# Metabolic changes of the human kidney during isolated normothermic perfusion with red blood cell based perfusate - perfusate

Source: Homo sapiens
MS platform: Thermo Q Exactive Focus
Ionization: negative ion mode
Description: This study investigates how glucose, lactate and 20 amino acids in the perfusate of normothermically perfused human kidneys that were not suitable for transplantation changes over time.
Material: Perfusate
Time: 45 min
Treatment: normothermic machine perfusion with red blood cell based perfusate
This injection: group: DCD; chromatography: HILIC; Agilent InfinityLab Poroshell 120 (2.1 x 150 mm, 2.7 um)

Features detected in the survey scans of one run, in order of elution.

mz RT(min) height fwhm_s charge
440.685 0.33 3.8e4 4 -
585.853 0.33 3.5e4 4 -
221.104 0.34 2.1e5 71 1
405.015 0.34 1.0e5 8 -
156.944 0.34 9.6e4 7 -
420.752 0.34 3.9e4 6 -
116.895 0.35 1.4e5 4 -
238.912 0.35 9.2e4 13 -
192.078 0.35 4.7e4 67 -
215.074 0.35 3.5e4 28 -
187.051 0.35 6.3e4 52 -
194.093 0.35 6.2e4 65 -
162.931 0.36 6.4e4 11 -
200.911 0.36 4.3e4 12 -
156.921 0.37 1.6e5 12 -
162.934 0.37 3.7e4 7 -
292.836 0.37 2.1e5 11 -
161.935 0.37 1.4e5 13 -
152.035 0.37 5.6e4 25 -
112.001 0.37 3.2e4 17 -
334.797 0.38 1.0e5 23 -
338.794 0.39 1.5e5 25 -
342.798 0.39 7.7e4 23 -
96.986 0.39 7.4e4 3 -
297.828 0.39 3.2e4 10 -
296.828 0.39 1.8e5 12 -
337.796 0.39 1.3e5 23 -
162.982 0.39 5.3e4 70 -
293.836 0.39 3.6e4 10 -
125.900 0.40 4.8e4 2 -
151.043 0.41 4.0e4 47 -
336.795 0.42 7.6e4 23 -
174.887 0.42 4.4e4 25 -
85.029 0.42 4.2e4 69 -
87.045 0.43 1.7e5 50 -
76.970 0.43 6.6e4 70 -
96.986 0.44 6.7e4 3 -
315.893 0.44 3.6e4 25 -
339.795 0.44 8.9e4 23 -
394.867 0.44 6.8e4 25 -
340.795 0.46 1.9e5 25 -
316.889 0.46 1.4e5 24 -
221.874 0.46 5.2e4 22 -
317.889 0.48 3.4e4 24 -
125.900 0.50 4.2e4 6 -
223.872 0.50 3.4e4 29 -
244.897 0.50 3.9e4 52 -
234.872 0.53 1.1e5 42 -
95.980 0.53 7.7e4 70 -
194.856 0.53 5.7e4 49 -
240.871 0.54 1.9e5 39 -
239.871 0.54 6.9e4 43 -
143.915 0.54 4.8e4 50 -
196.853 0.54 5.4e4 50 -
236.870 0.56 7.9e4 42 -
125.900 0.57 4.0e4 7 -
238.870 0.65 1.3e5 43 -
125.900 0.65 3.9e4 6 -
237.871 0.67 1.2e5 42 -
242.873 0.70 7.2e4 42 -
272.883 0.70 5.0e4 34 -
96.977 0.70 4.9e4 68 -
100.985 0.73 5.1e4 62 -
210.088 0.79 1.5e5 71 -
192.911 0.79 1.2e5 63 -
287.081 0.79 7.0e4 32 -
125.900 0.81 3.9e4 11 -
287.081 0.89 5.8e4 13 -
371.055 0.90 3.9e4 44 -
157.006 0.95 4.8e4 69 -
172.958 0.96 2.6e5 84 -
196.903 0.96 1.1e5 38 -
214.047 0.96 3.6e4 48 -
134.973 1.02 8.9e4 62 -
433.140 1.03 4.4e4 3 -
125.900 1.03 3.4e4 8 -
217.878 1.04 3.3e4 45 -
321.210 1.08 6.1e4 4 -
125.900 1.08 3.5e4 8 -
432.014 1.09 4.6e4 4 -
197.020 1.09 3.3e4 6 -
151.040 1.10 3.1e5 5 1
203.002 1.10 1.3e5 4 -
279.163 1.10 1.1e5 4 1
83.033 1.10 9.3e4 70 -
204.981 1.10 4.2e4 5 -
337.205 1.10 4.0e4 5 -
315.974 1.10 3.7e4 4 -
309.174 1.11 1.6e5 3 1
188.986 1.12 1.2e5 3 -
206.929 1.12 8.0e4 3 -
134.865 1.12 2.0e5 32 -
353.200 1.12 7.3e4 4 1
120.035 1.12 6.8e4 70 -
136.863 1.12 6.2e4 36 -
208.926 1.12 5.3e4 3 -
183.005 1.14 5.1e4 4 -
397.226 1.14 3.4e4 3 -
223.097 1.14 7.5e4 3 -
271.984 1.14 4.2e4 3 -
245.894 1.15 1.7e5 58 -
96.986 1.15 8.1e4 45 -
153.019 1.15 3.4e4 3 -
297.152 1.16 2.1e5 5 1
172.991 1.16 1.5e5 3 -
250.144 1.16 7.0e4 22 -
182.009 1.16 1.1e5 4 -
367.158 1.17 3.2e4 4 -
369.174 1.19 4.1e4 5 -
176.983 1.19 1.2e5 69 -
178.880 1.20 8.2e4 3 -
179.918 1.20 7.8e4 4 -
146.908 1.20 6.0e4 4 -
283.110 1.21 6.8e4 3 -
181.917 1.21 3.6e4 4 -
101.981 1.22 5.2e4 61 -
695.310 1.22 1.7e5 17 -
241.976 1.23 4.9e4 4 -
91.022 1.23 9.8e4 2 -
98.967 1.23 4.7e4 63 -
238.077 1.24 2.3e5 4 2
224.803 1.25 3.5e4 3 -
161.986 1.26 1.7e5 3 -
388.155 1.26 4.5e4 5 -
239.092 1.27 8.6e4 2 -
433.102 1.27 3.6e4 6 -
463.094 1.27 3.5e4 8 -
367.212 1.29 1.1e5 5 1
373.099 1.29 5.8e4 5 -
188.002 1.29 4.0e4 4 -
125.900 1.29 3.5e4 5 -
140.986 1.29 6.0e4 68 -
376.073 1.29 4.4e4 5 -
453.158 1.29 4.3e4 3 -
246.007 1.29 4.0e4 3 -
253.075 1.30 6.7e4 15 -
193.123 1.31 1.5e5 13 1
270.097 1.31 3.8e4 3 -
299.080 1.32 2.9e5 3 1
161.097 1.32 2.1e5 3 1
285.065 1.32 9.9e4 5 -
224.032 1.32 5.6e4 3 -
368.081 1.32 5.2e4 42 -
390.294 1.32 4.9e4 5 -
237.150 1.32 3.7e4 3 -
275.036 1.32 3.4e4 3 -
152.986 1.33 4.2e4 3 -
179.071 1.33 2.2e5 12 -
253.050 1.36 4.3e4 4 -
182.988 1.36 4.0e4 6 -
232.000 1.36 2.4e5 15 -
153.103 1.36 1.0e5 11 -
127.001 1.37 6.4e4 62 -
213.124 1.37 5.5e4 8 -
240.132 1.37 4.9e4 3 -
209.067 1.37 3.2e4 3 -
225.069 1.38 1.8e5 7 2
96.986 1.38 7.9e4 17 -
149.097 1.39 1.2e5 8 -
299.201 1.40 4.4e4 4 -
227.059 1.41 1.6e5 7 -
232.992 1.41 1.2e5 15 -
188.986 1.41 1.0e5 18 -
445.139 1.41 6.2e4 7 -
272.063 1.41 4.0e4 4 -
226.061 1.42 1.8e5 8 -
235.120 1.42 7.9e4 71 -
189.002 1.42 7.3e4 10 -
696.313 1.42 7.0e4 9 -
179.918 1.42 6.4e4 9 -
180.078 1.42 4.7e4 9 -
150.002 1.42 4.3e4 8 -
331.263 1.42 4.3e4 5 -
200.859 1.42 3.7e4 7 -
445.084 1.43 2.6e5 17 -
242.176 1.43 2.5e5 14 1
289.075 1.43 2.1e5 8 -
172.991 1.43 1.5e5 11 -
161.986 1.43 1.3e5 9 -
211.046 1.43 1.3e5 7 -
329.248 1.43 1.1e5 5 -
450.093 1.43 6.4e4 6 -
452.072 1.43 6.0e4 5 -
305.239 1.43 5.1e4 3 -
598.129 1.43 5.0e4 6 -
159.869 1.43 4.3e4 8 -
241.976 1.43 4.2e4 6 -
306.252 1.43 7.8e4 5 -
433.084 1.43 5.5e4 8 -
415.146 1.43 5.4e4 7 -
168.037 1.43 4.6e4 7 -
140.009 1.43 4.2e4 25 -
189.861 1.43 4.0e4 14 -
304.034 1.43 3.7e4 2 -
343.265 1.44 1.6e5 4 -
164.091 1.44 7.1e4 58 -
208.926 1.44 5.1e4 7 -
365.231 1.44 5.0e4 3 -
353.342 1.44 3.3e4 3 -
232.059 1.44 8.6e4 4 -
333.131 1.44 5.0e4 12 -
130.957 1.44 4.2e4 52 -
300.080 1.44 4.0e4 3 -
164.116 1.44 3.6e4 3 -
431.087 1.45 2.9e5 8 1
208.106 1.45 2.8e5 6 -
417.322 1.45 1.1e5 12 -
257.939 1.45 9.1e4 64 -
357.068 1.45 7.4e4 16 -
359.083 1.45 7.0e4 6 -
447.082 1.45 6.1e4 16 -
215.138 1.45 6.1e4 7 -
507.121 1.45 5.7e4 4 -
367.358 1.45 4.8e4 5 -
407.162 1.45 4.6e4 3 -
360.047 1.45 4.5e4 4 -
338.314 1.45 3.9e4 2 -
301.217 1.45 1.9e5 4 -
389.290 1.45 1.9e5 11 1
233.154 1.45 1.5e5 18 -
329.269 1.45 1.5e5 4 -
363.251 1.45 1.3e5 5 -
446.084 1.45 9.7e4 10 -
119.947 1.45 9.1e4 20 -
295.264 1.45 8.5e4 5 -
342.272 1.45 8.1e4 3 -
390.076 1.45 8.0e4 5 -
143.008 1.45 6.1e4 10 -
152.986 1.45 5.9e4 3 -
357.937 1.45 5.6e4 7 -
376.073 1.45 5.0e4 4 -
128.950 1.45 4.1e4 7 -
163.113 1.46 2.9e5 6 -
246.075 1.46 2.3e5 3 2
141.011 1.46 1.8e5 10 -
146.025 1.46 1.0e5 28 -
125.061 1.46 8.9e4 10 -
449.312 1.46 7.7e4 4 -
341.249 1.46 7.6e4 3 -
319.152 1.46 7.3e4 17 -
381.173 1.46 6.8e4 3 -
297.280 1.46 6.8e4 4 -
116.010 1.46 5.9e4 70 -
344.243 1.46 5.8e4 3 -
276.931 1.46 5.3e4 52 -
381.373 1.46 5.1e4 4 -
398.353 1.46 4.6e4 12 -
309.279 1.46 2.8e5 6 1
307.264 1.46 2.4e5 5 -
372.065 1.46 2.3e5 6 -
181.992 1.46 1.7e5 4 -
203.002 1.46 1.2e5 14 -
337.311 1.46 1.2e5 5 -
188.010 1.46 1.2e5 12 -
211.134 1.46 1.1e5 8 -
169.050 1.46 1.1e5 12 -
411.384 1.46 9.1e4 5 -
305.175 1.46 7.2e4 3 -
191.071 1.46 5.3e4 6 -
505.050 1.46 4.6e4 3 -
318.228 1.47 2.9e5 4 -
387.097 1.47 2.6e5 6 1
311.295 1.47 2.5e5 5 -
375.220 1.47 2.3e5 4 1
161.097 1.47 1.8e5 5 -
100.933 1.47 1.4e5 9 -
539.504 1.47 1.2e5 3 -
563.504 1.47 1.1e5 3 -
209.118 1.47 1.0e5 8 -
181.035 1.47 1.0e5 6 -
324.051 1.47 9.2e4 12 -
227.997 1.47 9.0e4 2 -
397.367 1.47 8.7e4 4 -
325.238 1.47 7.8e4 4 -
463.095 1.47 7.0e4 4 -
511.473 1.48 2.4e5 2 -
286.202 1.48 2.3e5 4 -
337.235 1.48 2.3e5 3 -
380.032 1.48 2.2e5 3 1
359.047 1.48 2.2e5 5 -
421.281 1.48 2.2e5 2 -
537.488 1.48 2.0e5 2 1
316.074 1.48 1.7e5 6 -
271.061 1.48 1.7e5 10 -
152.043 1.48 1.6e5 10 -
226.181 1.48 1.5e5 5 -
301.060 1.48 1.5e5 5 -
433.012 1.48 1.4e5 4 -
169.834 1.48 1.4e5 62 -
521.082 1.48 1.4e5 5 3
454.051 1.48 1.3e5 6 -
507.030 1.48 1.3e5 3 -
242.055 1.48 1.3e5 13 -
447.296 1.48 1.2e5 4 -
178.880 1.48 1.2e5 7 -
431.032 1.48 1.1e5 5 -
565.520 1.48 1.1e5 3 -
535.473 1.48 1.1e5 2 -
365.267 1.48 1.1e5 5 -
339.253 1.48 1.1e5 3 -
226.066 1.48 9.6e4 8 -
391.072 1.48 9.2e4 5 -
267.054 1.48 8.4e4 10 -
303.145 1.48 8.0e4 5 -
218.876 1.48 7.9e4 3 -
113.926 1.48 7.6e4 10 -
285.028 1.48 7.5e4 7 -
495.299 1.48 6.9e4 2 -
131.061 1.48 6.5e4 6 -
179.056 1.48 6.5e4 16 -
317.072 1.48 6.0e4 5 -
353.013 1.48 5.2e4 2 -
301.022 1.48 3.0e5 4 -
317.054 1.48 2.8e5 3 -
91.022 1.48 2.8e5 4 -
240.064 1.48 2.5e5 2 -
375.024 1.48 2.3e5 5 1
420.418 1.48 1.9e5 2 -
357.013 1.48 1.6e5 5 -
241.144 1.48 1.6e5 3 -
242.038 1.48 1.4e5 5 -
341.175 1.48 1.3e5 5 -
138.019 1.48 1.3e5 19 -
249.186 1.48 1.2e5 2 -
316.057 1.48 1.1e5 5 -
317.036 1.48 1.0e5 2 -
150.009 1.48 8.7e4 8 -
195.139 1.48 8.1e4 3 -
317.000 1.48 7.5e4 4 -
339.159 1.48 7.5e4 4 -
358.241 1.48 6.0e4 1 -
151.006 1.48 6.0e4 7 -
197.030 1.48 5.8e4 4 -
151.051 1.49 3.1e5 22 -
251.352 1.49 3.0e5 2 -
225.186 1.49 2.8e5 2 -
238.343 1.49 2.7e5 2 -
508.743 1.49 1.9e5 1 -
349.352 1.49 1.6e5 1 -
169.087 1.49 1.5e5 5 -
248.080 1.49 1.5e5 2 -
182.046 1.49 1.4e5 9 -
536.627 1.49 1.3e5 2 -
377.003 1.49 1.3e5 3 -
538.642 1.49 1.2e5 2 -
251.202 1.49 1.1e5 2 -
449.043 1.49 1.1e5 4 -
358.992 1.49 1.1e5 3 -
312.379 1.49 1.0e5 2 -
509.604 1.49 9.4e4 2 -
541.457 1.49 9.2e4 1 -
370.060 1.49 9.1e4 13 -
308.060 1.49 8.2e4 15 -
302.005 1.49 7.3e4 2 -
577.483 1.49 7.3e4 2 -
144.045 1.49 6.8e4 8 -
434.991 1.49 6.5e4 2 -
270.088 1.49 6.2e4 17 -
364.055 1.49 5.8e4 15 -
226.987 1.49 5.5e4 2 -
467.374 1.49 3.0e5 2 1
539.432 1.49 2.7e5 2 1
226.006 1.49 2.7e5 3 -
436.198 1.49 2.5e5 3 -
137.024 1.49 2.4e5 11 -
445.332 1.49 2.4e5 2 -
136.040 1.49 2.2e5 6 -
447.348 1.49 2.1e5 2 -
537.415 1.49 2.1e5 2 -
356.170 1.49 2.0e5 2 -
213.149 1.49 1.7e5 2 -
398.486 1.49 1.7e5 2 -
302.984 1.49 1.7e5 2 -
309.172 1.49 1.6e5 6 -
288.074 1.49 1.6e5 13 -
295.227 1.49 1.6e5 2 -
495.406 1.49 1.5e5 1 -
249.113 1.49 1.5e5 2 -
465.359 1.49 1.5e5 2 -
246.117 1.49 1.4e5 2 -
313.238 1.49 1.4e5 3 -
215.165 1.49 1.4e5 2 -
463.343 1.49 1.4e5 1 -
236.105 1.49 1.3e5 2 -
299.369 1.49 1.3e5 2 -
183.139 1.49 1.3e5 2 -
493.389 1.49 1.2e5 2 -
143.071 1.49 1.2e5 4 -
425.363 1.49 1.2e5 2 -
221.154 1.49 1.1e5 2 -
145.050 1.49 1.0e5 3 -
243.036 1.49 1.0e5 9 -
573.452 1.49 1.0e5 2 -
575.468 1.49 9.9e4 2 -
197.154 1.49 9.6e4 2 -
234.872 1.49 9.2e4 7 -
287.222 1.49 8.6e4 3 -
141.128 1.49 8.3e4 1 -
370.169 1.49 8.1e4 2 -
511.400 1.49 8.0e4 2 -
